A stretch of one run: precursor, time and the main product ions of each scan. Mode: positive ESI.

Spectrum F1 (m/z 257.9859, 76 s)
  peak 134.956 / 35
  peak 159.134 / 9
  peak 178.944 / 100
  peak 179.947 / 17
  peak 180.946 / 15
  peak 182.944 / 14
  peak 185.973 / 13
  peak 191.172 / 10
  peak 196.956 / 23
  peak 199.956 / 10
  peak 211.129 / 10
  peak 215.983 / 11
  peak 219.119 / 10
  peak 256.255 / 13

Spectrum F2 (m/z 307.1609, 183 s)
  peak 121.019 / 16
  peak 165.020 / 25
  peak 185.046 / 17
  peak 186.922 / 16
  peak 199.042 / 17
  peak 256.933 / 16
  peak 269.039 / 18
  peak 287.130 / 30
  peak 287.207 / 16
  peak 289.139 / 16
  peak 289.174 / 16
  peak 290.885 / 19
  peak 305.132 / 100
  peak 305.238 / 16

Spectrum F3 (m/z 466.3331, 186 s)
  peak 227.179 / 9
  peak 319.246 / 8
  peak 337.251 / 17
  peak 338.262 / 13
  peak 343.126 / 6
  peak 355.258 / 6
  peak 412.284 / 100
  peak 413.290 / 30
  peak 414.287 / 11
  peak 423.217 / 6
  peak 430.293 / 42
  peak 431.294 / 26
  peak 448.301 / 19
  peak 449.309 / 7

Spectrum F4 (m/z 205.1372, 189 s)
  peak 68.924 / 15
  peak 90.111 / 14
  peak 105.026 / 15
  peak 119.087 / 17
  peak 137.039 / 15
  peak 142.039 / 14
  peak 144.049 / 17
  peak 144.065 / 15
  peak 154.061 / 16
  peak 161.046 / 15
  peak 162.972 / 21
  peak 178.118 / 100
  peak 179.120 / 22
  peak 196.127 / 18

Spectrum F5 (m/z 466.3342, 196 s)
  peak 199.145 / 4
  peak 319.239 / 5
  peak 337.252 / 18
  peak 338.253 / 7
  peak 412.283 / 100
  peak 413.287 / 32
  peak 430.294 / 53
  peak 431.298 / 18
  peak 448.303 / 17
  peak 449.308 / 5

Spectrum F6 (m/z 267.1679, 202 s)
  peak 119.083 / 8
  peak 147.115 / 9
  peak 157.106 / 10
  peak 159.116 / 19
  peak 161.130 / 31
  peak 185.131 / 15
  peak 189.124 / 12
  peak 193.082 / 12
  peak 203.141 / 54
  peak 204.146 / 9
  peak 221.157 / 21
  peak 231.136 / 49
  peak 249.146 / 100
  peak 265.186 / 8

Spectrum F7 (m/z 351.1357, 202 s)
  peak 97.062 / 39
  peak 110.873 / 45
  peak 131.079 / 35
  peak 145.092 / 34
  peak 185.106 / 39
  peak 185.130 / 68
  peak 215.145 / 62
  peak 242.922 / 40
  peak 271.129 / 97
  peak 273.141 / 100
  peak 275.182 / 42
  peak 291.162 / 52
  peak 315.136 / 37
  peak 315.198 / 45

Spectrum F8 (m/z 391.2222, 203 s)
  peak 111.137 / 35
  peak 169.095 / 25
  peak 193.074 / 26
  peak 200.928 / 26
  peak 205.005 / 28
  peak 246.084 / 30
  peak 254.939 / 26
  peak 306.884 / 28
  peak 315.154 / 26
  peak 341.172 / 37
  peak 351.128 / 42
  peak 359.178 / 100
  peak 360.184 / 40
  peak 363.097 / 28

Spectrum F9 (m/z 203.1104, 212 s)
  peak 60.082 / 56
  peak 122.057 / 62
  peak 128.953 / 66
  peak 145.105 / 81
  peak 146.061 / 100
  peak 148.036 / 71
  peak 170.042 / 58
  peak 171.939 / 64
  peak 174.053 / 92
  peak 183.051 / 65
  peak 184.086 / 58
  peak 185.124 / 60
  peak 192.059 / 88
  peak 192.816 / 64

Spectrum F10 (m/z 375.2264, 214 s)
  peak 131.086 / 17
  peak 179.079 / 15
  peak 225.102 / 13
  peak 286.153 / 19
  peak 317.178 / 15
  peak 331.255 / 16
  peak 341.169 / 38
  peak 342.175 / 17
  peak 343.183 / 56
  peak 345.203 / 18
  peak 354.973 / 17
  peak 356.185 / 16
  peak 356.224 / 15
  peak 373.195 / 100

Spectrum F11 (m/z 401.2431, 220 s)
  peak 135.061 / 30
  peak 147.081 / 30
  peak 174.133 / 22
  peak 197.141 / 23
  peak 201.092 / 21
  peak 232.896 / 22
  peak 236.112 / 23
  peak 341.205 / 100
  peak 342.207 / 30
  peak 359.068 / 28
  peak 366.216 / 21
  peak 377.076 / 24
  peak 379.083 / 36
  peak 383.194 / 24

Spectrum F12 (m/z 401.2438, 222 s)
  peak 173.097 / 59
  peak 208.095 / 43
  peak 229.151 / 50
  peak 229.179 / 48
  peak 249.151 / 50
  peak 271.156 / 42
  peak 320.129 / 64
  peak 326.189 / 42
  peak 341.208 / 100
  peak 342.214 / 61
  peak 360.089 / 49
  peak 379.074 / 50
  peak 399.210 / 50
  peak 399.309 / 47

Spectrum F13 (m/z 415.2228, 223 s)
  peak 148.058 / 27
  peak 159.112 / 28
  peak 197.126 / 27
  peak 212.050 / 27
  peak 221.109 / 29
  peak 302.116 / 29
  peak 333.919 / 30
  peak 339.140 / 34
  peak 355.181 / 100
  peak 356.193 / 32
  peak 357.201 / 62
  peak 385.190 / 38
  peak 397.194 / 89
  peak 413.183 / 55

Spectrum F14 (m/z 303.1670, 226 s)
  peak 109.064 / 24
  peak 115.120 / 28
  peak 135.040 / 24
  peak 162.974 / 30
  peak 175.110 / 24
  peak 182.096 / 24
  peak 213.160 / 28
  peak 229.159 / 40
  peak 269.225 / 30
  peak 283.199 / 30
  peak 285.217 / 39
  peak 301.136 / 58
  peak 301.171 / 60
  peak 301.213 / 100

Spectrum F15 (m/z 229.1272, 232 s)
  peak 132.034 / 96
  peak 149.943 / 96
  peak 169.088 / 89
  peak 170.086 / 98
  peak 171.117 / 87
  peak 174.025 / 100
  peak 186.924 / 89
  peak 200.102 / 91
  peak 201.154 / 94
  peak 206.112 / 85
  peak 207.068 / 87
  peak 210.069 / 94
  peak 210.106 / 94
  peak 213.923 / 89

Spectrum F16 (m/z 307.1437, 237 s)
  peak 229.118 / 100
  peak 230.122 / 9
  peak 247.130 / 4
  peak 305.153 / 10

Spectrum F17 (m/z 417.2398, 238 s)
  peak 149.089 / 23
  peak 244.143 / 23
  peak 255.070 / 18
  peak 263.124 / 40
  peak 297.181 / 26
  peak 299.155 / 31
  peak 339.192 / 25
  peak 343.190 / 25
  peak 355.189 / 20
  peak 357.203 / 100
  peak 358.206 / 25
  peak 385.193 / 24
  peak 400.221 / 46
  peak 415.206 / 70

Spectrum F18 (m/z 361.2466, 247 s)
  peak 165.072 / 11
  peak 175.074 / 10
  peak 210.776 / 13
  peak 232.126 / 19
  peak 259.161 / 12
  peak 272.171 / 13
  peak 282.279 / 15
  peak 327.191 / 10
  peak 329.208 / 100
  peak 330.207 / 18
  peak 341.201 / 14
  peak 343.218 / 25
  peak 344.231 / 13
  peak 359.216 / 80

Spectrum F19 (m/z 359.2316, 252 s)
  peak 231.136 / 33
  peak 243.133 / 15
  peak 271.164 / 15
  peak 279.154 / 18
  peak 299.189 / 21
  peak 317.169 / 16
  peak 325.171 / 15
  peak 327.193 / 34
  peak 329.208 / 100
  peak 341.207 / 39
  peak 342.214 / 17
  peak 343.229 / 28
  peak 344.192 / 17
  peak 357.201 / 46

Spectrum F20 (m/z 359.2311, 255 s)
  peak 95.090 / 25
  peak 129.073 / 27
  peak 175.069 / 27
  peak 244.971 / 30
  peak 257.149 / 25
  peak 274.185 / 28
  peak 289.171 / 26
  peak 325.173 / 44
  peak 327.187 / 56
  peak 328.193 / 49
  peak 329.206 / 25
  peak 330.207 / 29
  peak 342.213 / 29
  peak 357.200 / 100

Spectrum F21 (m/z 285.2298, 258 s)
  peak 105.068 / 38
  peak 109.099 / 100
  peak 121.100 / 35
  peak 145.100 / 37
  peak 159.116 / 48
  peak 173.127 / 37
  peak 183.118 / 39
  peak 185.131 / 70
  peak 187.145 / 68
  peak 197.133 / 50
  peak 205.154 / 73
  peak 217.157 / 33
  peak 267.207 / 47
  peak 283.202 / 50

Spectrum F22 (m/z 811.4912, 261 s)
  peak 215.102 / 22
  peak 269.016 / 9
  peak 273.132 / 9
  peak 339.190 / 13
  peak 341.200 / 10
  peak 357.201 / 17
  peak 358.202 / 10
  peak 359.286 / 11
  peak 415.290 / 10
  peak 417.221 / 100
  peak 418.228 / 25
  peak 419.231 / 11
  peak 437.189 / 14
  peak 523.255 / 9

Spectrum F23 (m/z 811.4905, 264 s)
  peak 325.174 / 5
  peak 339.193 / 8
  peak 357.204 / 21
  peak 358.207 / 5
  peak 417.223 / 100
  peak 418.227 / 27
  peak 419.227 / 6
  peak 437.192 / 5

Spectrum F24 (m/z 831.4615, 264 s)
  peak 297.177 / 6
  peak 299.158 / 4
  peak 339.190 / 4
  peak 343.191 / 4
  peak 357.200 / 12
  peak 358.198 / 5
  peak 417.223 / 100
  peak 418.228 / 34
  peak 433.176 / 4
  peak 437.191 / 74
  peak 438.193 / 18

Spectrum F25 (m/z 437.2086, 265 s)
  peak 167.075 / 47
  peak 197.109 / 30
  peak 226.948 / 31
  peak 303.109 / 42
  peak 315.299 / 36
  peak 338.199 / 42
  peak 357.205 / 43
  peak 359.211 / 32
  peak 383.873 / 32
  peak 392.224 / 33
  peak 420.127 / 47
  peak 434.200 / 100
  peak 435.198 / 82
  peak 435.340 / 37

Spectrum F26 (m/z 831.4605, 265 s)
  peak 259.139 / 7
  peak 299.154 / 12
  peak 339.195 / 11
  peak 357.201 / 19
  peak 385.199 / 9
  peak 417.224 / 77
  peak 418.227 / 22
  peak 418.269 / 8
  peak 437.191 / 100
  peak 438.193 / 21
  peak 439.201 / 11
  peak 453.156 / 9
  peak 453.186 / 8
  peak 516.883 / 9

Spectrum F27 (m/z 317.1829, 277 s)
  peak 156.873 / 55
  peak 157.110 / 60
  peak 161.130 / 55
  peak 170.109 / 61
  peak 175.111 / 60
  peak 187.145 / 58
  peak 189.133 / 75
  peak 215.151 / 61
  peak 219.066 / 77
  peak 227.150 / 69
  peak 299.200 / 68
  peak 301.214 / 100
  peak 315.153 / 97
  peak 315.224 / 59

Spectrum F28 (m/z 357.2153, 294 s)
  peak 101.016 / 9
  peak 215.105 / 9
  peak 245.114 / 8
  peak 257.171 / 13
  peak 258.181 / 100
  peak 259.136 / 12
  peak 279.155 / 12
  peak 317.172 / 11
  peak 325.175 / 80
  peak 326.178 / 17
  peak 339.192 / 11
  peak 340.224 / 58
  peak 341.224 / 30
  peak 355.181 / 20

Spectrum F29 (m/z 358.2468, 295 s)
  peak 241.878 / 6
  peak 258.140 / 6
  peak 258.181 / 97
  peak 259.188 / 15
  peak 282.277 / 8
  peak 300.168 / 6
  peak 301.231 / 6
  peak 325.176 / 25
  peak 326.176 / 11
  peak 327.186 / 9
  peak 339.190 / 11
  peak 340.223 / 100
  peak 341.226 / 28
  peak 342.223 / 7

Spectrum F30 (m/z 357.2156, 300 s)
  peak 135.003 / 6
  peak 241.120 / 7
  peak 258.185 / 11
  peak 260.044 / 5
  peak 279.198 / 11
  peak 285.147 / 6
  peak 299.167 / 8
  peak 318.176 / 6
  peak 325.176 / 100
  peak 326.181 / 28
  peak 339.156 / 11
  peak 339.190 / 26
  peak 340.223 / 22
  peak 355.276 / 8

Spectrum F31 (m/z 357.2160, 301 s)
  peak 243.100 / 5
  peak 244.140 / 6
  peak 285.146 / 8
  peak 299.163 / 15
  peak 300.165 / 5
  peak 325.176 / 100
  peak 326.177 / 24
  peak 339.151 / 7
  peak 339.194 / 25
  peak 340.201 / 6
  peak 341.210 / 6
  peak 342.207 / 5

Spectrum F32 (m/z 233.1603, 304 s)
  peak 123.077 / 72
  peak 141.992 / 72
  peak 151.069 / 77
  peak 161.061 / 77
  peak 164.919 / 77
  peak 174.982 / 69
  peak 176.058 / 75
  peak 184.086 / 80
  peak 186.047 / 71
  peak 186.079 / 77
  peak 187.170 / 66
  peak 189.158 / 89
  peak 215.142 / 100
  peak 231.246 / 87

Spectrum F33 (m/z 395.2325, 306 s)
  peak 139.073 / 37
  peak 189.089 / 37
  peak 258.748 / 41
  peak 269.190 / 37
  peak 273.185 / 38
  peak 283.164 / 76
  peak 284.169 / 58
  peak 295.681 / 37
  peak 301.107 / 48
  peak 305.165 / 39
  peak 309.817 / 44
  peak 339.161 / 100
  peak 381.201 / 43
  peak 393.213 / 46

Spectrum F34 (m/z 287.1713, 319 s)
  peak 105.066 / 13
  peak 131.087 / 11
  peak 142.020 / 12
  peak 163.009 / 12
  peak 185.138 / 11
  peak 187.142 / 14
  peak 200.151 / 11
  peak 202.162 / 14
  peak 212.157 / 13
  peak 212.180 / 12
  peak 267.208 / 15
  peak 271.237 / 12
  peak 285.145 / 100
  peak 285.220 / 34

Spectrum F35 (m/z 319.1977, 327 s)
  peak 97.049 / 34
  peak 106.074 / 32
  peak 169.098 / 33
  peak 197.129 / 33
  peak 206.147 / 34
  peak 209.032 / 33
  peak 223.147 / 36
  peak 269.144 / 33
  peak 271.215 / 33
  peak 273.221 / 33
  peak 281.188 / 42
  peak 303.236 / 37
  peak 317.168 / 100
  peak 317.207 / 38

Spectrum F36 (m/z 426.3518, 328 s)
  peak 147.115 / 9
  peak 159.112 / 8
  peak 175.111 / 11
  peak 207.100 / 8
  peak 217.971 / 8
  peak 283.168 / 39
  peak 284.169 / 21
  peak 288.919 / 9
  peak 311.132 / 9
  peak 339.230 / 100
  peak 340.233 / 19
  peak 357.204 / 8
  peak 394.213 / 9
  peak 410.240 / 8

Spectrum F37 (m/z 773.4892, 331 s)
  peak 173.023 / 10
  peak 313.206 / 18
  peak 325.208 / 25
  peak 326.242 / 12
  peak 363.198 / 10
  peak 378.217 / 14
  peak 385.231 / 100
  peak 386.235 / 32
  peak 387.243 / 21
  peak 389.190 / 11
  peak 391.183 / 11
  peak 404.242 / 16
  peak 498.887 / 9
  peak 562.812 / 10

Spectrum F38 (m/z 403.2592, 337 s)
  peak 268.187 / 17
  peak 325.212 / 82
  peak 326.225 / 12
  peak 327.192 / 27
  peak 327.228 / 33
  peak 343.222 / 42
  peak 369.200 / 67
  peak 370.209 / 14
  peak 371.215 / 15
  peak 383.220 / 17
  peak 385.232 / 100
  peak 386.240 / 73
  peak 387.244 / 13
  peak 401.229 / 99

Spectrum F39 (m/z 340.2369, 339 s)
  peak 159.117 / 89
  peak 163.152 / 75
  peak 179.103 / 75
  peak 205.102 / 75
  peak 213.171 / 80
  peak 214.008 / 79
  peak 223.141 / 77
  peak 240.142 / 77
  peak 263.179 / 93
  peak 271.251 / 74
  peak 283.172 / 100
  peak 283.207 / 80
  peak 285.220 / 77
  peak 297.086 / 74

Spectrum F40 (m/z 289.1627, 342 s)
  peak 135.118 / 35
  peak 144.101 / 42
  peak 145.097 / 48
  peak 163.142 / 34
  peak 171.115 / 55
  peak 191.177 / 39
  peak 220.940 / 33
  peak 233.087 / 82
  peak 268.309 / 38
  peak 269.224 / 35
  peak 271.242 / 34
  peak 287.160 / 100
  peak 287.193 / 61
  peak 287.237 / 92

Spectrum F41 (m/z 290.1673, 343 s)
  peak 93.065 / 55
  peak 152.120 / 61
  peak 187.052 / 71
  peak 204.105 / 49
  peak 214.019 / 52
  peak 216.961 / 51
  peak 228.061 / 54
  peak 229.057 / 57
  peak 233.090 / 100
  peak 261.177 / 59
  peak 271.208 / 73
  peak 271.244 / 49
  peak 272.244 / 52
  peak 288.235 / 70

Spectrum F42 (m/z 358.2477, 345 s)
  peak 188.105 / 29
  peak 189.111 / 65
  peak 202.117 / 56
  peak 203.125 / 28
  peak 205.107 / 42
  peak 235.116 / 21
  peak 312.229 / 34
  peak 313.231 / 37
  peak 325.178 / 33
  peak 326.206 / 30
  peak 328.222 / 61
  peak 340.222 / 100
  peak 341.227 / 40
  peak 356.201 / 28

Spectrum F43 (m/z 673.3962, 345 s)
  peak 285.144 / 36
  peak 340.222 / 100
  peak 341.225 / 19
  peak 342.238 / 25
  peak 343.243 / 9
  peak 358.233 / 10
  peak 359.245 / 16
  peak 363.197 / 12
  peak 377.094 / 11
  peak 378.214 / 30
  peak 379.224 / 9
  peak 411.210 / 44
  peak 412.215 / 30
  peak 516.878 / 9

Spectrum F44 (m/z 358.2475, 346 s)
  peak 189.111 / 58
  peak 202.119 / 47
  peak 203.127 / 70
  peak 289.170 / 26
  peak 312.229 / 30
  peak 318.239 / 59
  peak 325.175 / 53
  peak 326.205 / 28
  peak 328.222 / 77
  peak 339.190 / 29
  peak 340.224 / 100
  peak 341.229 / 55
  peak 345.226 / 27
  peak 356.195 / 31

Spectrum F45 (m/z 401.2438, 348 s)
  peak 177.050 / 62
  peak 231.095 / 58
  peak 255.172 / 36
  peak 289.146 / 31
  peak 314.182 / 71
  peak 325.213 / 60
  peak 327.192 / 33
  peak 343.190 / 33
  peak 343.226 / 36
  peak 344.226 / 31
  peak 355.188 / 34
  peak 369.202 / 92
  peak 384.227 / 32
  peak 399.214 / 100

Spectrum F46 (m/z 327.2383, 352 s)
  peak 144.963 / 7
  peak 238.206 / 7
  peak 262.185 / 7
  peak 267.211 / 7
  peak 285.144 / 28
  peak 286.144 / 7
  peak 287.161 / 100
  peak 288.167 / 18
  peak 289.156 / 10
  peak 294.278 / 14
  peak 296.901 / 8
  peak 299.162 / 7
  peak 303.150 / 14
  peak 305.162 / 8

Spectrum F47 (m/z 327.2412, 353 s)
  peak 133.104 / 5
  peak 157.110 / 4
  peak 285.142 / 34
  peak 286.145 / 8
  peak 287.160 / 100
  peak 288.163 / 29
  peak 303.151 / 10
  peak 304.157 / 4

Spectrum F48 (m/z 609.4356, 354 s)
  peak 129.068 / 6
  peak 157.062 / 6
  peak 223.909 / 5
  peak 271.139 / 6
  peak 285.153 / 5
  peak 287.160 / 100
  peak 288.165 / 19
  peak 289.164 / 5
  peak 329.233 / 5
  peak 345.237 / 22
  peak 346.244 / 12
  peak 361.175 / 5
  peak 367.138 / 7
  peak 447.100 / 6

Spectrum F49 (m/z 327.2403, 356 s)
  peak 138.935 / 6
  peak 241.804 / 5
  peak 285.144 / 76
  peak 286.150 / 12
  peak 287.160 / 100
  peak 288.165 / 33
  peak 301.144 / 5
  peak 302.157 / 6
  peak 303.155 / 27
  peak 304.160 / 9

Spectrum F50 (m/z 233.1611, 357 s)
  peak 119.026 / 42
  peak 121.104 / 100
  peak 139.079 / 55
  peak 144.060 / 47
  peak 145.100 / 69
  peak 147.115 / 95
  peak 161.091 / 54
  peak 187.145 / 64
  peak 188.146 / 42
  peak 203.141 / 59
  peak 207.180 / 44
  peak 210.090 / 67
  peak 215.140 / 59
  peak 231.134 / 75

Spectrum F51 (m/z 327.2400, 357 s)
  peak 147.108 / 5
  peak 153.070 / 6
  peak 194.919 / 5
  peak 254.120 / 6
  peak 285.144 / 42
  peak 286.149 / 13
  peak 287.160 / 100
  peak 288.164 / 14
  peak 289.155 / 8
  peak 303.123 / 6
  peak 303.156 / 26
  peak 304.195 / 5
  peak 305.168 / 5
  peak 325.215 / 5

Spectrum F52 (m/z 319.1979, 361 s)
  peak 206.046 / 25
  peak 242.282 / 100
  peak 245.185 / 36
  peak 248.067 / 27
  peak 249.180 / 29
  peak 259.168 / 36
  peak 260.172 / 25
  peak 267.165 / 32
  peak 271.207 / 31
  peak 299.197 / 28
  peak 301.217 / 29
  peak 317.170 / 79
  peak 317.209 / 78
  peak 317.270 / 29

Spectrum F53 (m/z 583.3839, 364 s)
  peak 91.077 / 6
  peak 135.040 / 6
  peak 223.093 / 6
  peak 285.193 / 4
  peak 287.164 / 5
  peak 319.186 / 100
  peak 320.186 / 16
  peak 321.153 / 5
  peak 322.274 / 11
  peak 333.086 / 5
  peak 387.186 / 6
  peak 417.230 / 6
  peak 439.828 / 5
  peak 581.365 / 38

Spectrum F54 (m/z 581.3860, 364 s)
  peak 287.159 / 21
  peak 287.305 / 4
  peak 303.133 / 4
  peak 317.173 / 6
  peak 319.187 / 100
  peak 320.190 / 19
  peak 492.312 / 6
  peak 578.244 / 4

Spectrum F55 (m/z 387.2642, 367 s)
  peak 203.103 / 10
  peak 219.101 / 12
  peak 246.109 / 11
  peak 287.160 / 52
  peak 288.161 / 18
  peak 289.156 / 14
  peak 325.213 / 100
  peak 326.215 / 32
  peak 327.226 / 24
  peak 349.172 / 14
  peak 355.221 / 20
  peak 369.236 / 37
  peak 370.245 / 29
  peak 385.234 / 15

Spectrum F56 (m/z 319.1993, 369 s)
  peak 99.077 / 29
  peak 151.121 / 28
  peak 161.095 / 28
  peak 164.124 / 33
  peak 242.285 / 46
  peak 275.195 / 36
  peak 277.137 / 27
  peak 287.170 / 47
  peak 287.953 / 27
  peak 299.198 / 33
  peak 303.293 / 26
  peak 316.328 / 26
  peak 317.170 / 100
  peak 317.207 / 36

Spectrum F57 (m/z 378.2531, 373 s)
  peak 95.049 / 19
  peak 145.097 / 20
  peak 149.055 / 16
  peak 191.102 / 32
  peak 207.102 / 18
  peak 207.134 / 15
  peak 216.112 / 18
  peak 260.104 / 15
  peak 291.155 / 22
  peak 299.165 / 15
  peak 300.999 / 18
  peak 315.186 / 20
  peak 361.224 / 15
  peak 376.224 / 100

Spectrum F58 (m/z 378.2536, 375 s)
  peak 119.076 / 34
  peak 149.099 / 33
  peak 151.076 / 40
  peak 187.150 / 34
  peak 219.139 / 52
  peak 236.151 / 37
  peak 299.199 / 40
  peak 302.214 / 45
  peak 315.193 / 45
  peak 341.163 / 36
  peak 347.204 / 43
  peak 356.128 / 35
  peak 360.230 / 42
  peak 376.225 / 100

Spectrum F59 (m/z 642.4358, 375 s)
  peak 157.110 / 9
  peak 179.066 / 9
  peak 263.132 / 9
  peak 287.161 / 74
  peak 288.164 / 19
  peak 289.147 / 8
  peak 289.177 / 9
  peak 338.898 / 8
  peak 360.228 / 10
  peak 378.238 / 100
  peak 379.241 / 57
  peak 380.248 / 13
  peak 424.901 / 9
  peak 509.304 / 10

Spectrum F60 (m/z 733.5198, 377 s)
  peak 57.954 / 5
  peak 226.951 / 5
  peak 237.135 / 6
  peak 314.010 / 5
  peak 378.237 / 100
  peak 379.243 / 48
  peak 379.669 / 6
  peak 380.247 / 7
  peak 381.183 / 6
  peak 405.256 / 6
  peak 413.267 / 12
  peak 429.224 / 5
  peak 529.305 / 6
  peak 670.327 / 6

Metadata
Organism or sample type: Cyanobacteria
Mass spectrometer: maXis
Preparation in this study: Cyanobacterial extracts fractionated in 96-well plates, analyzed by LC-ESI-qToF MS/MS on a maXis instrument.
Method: LC-ESI-qToF MS/MS, maXis
Dataset: Cyanobacteria
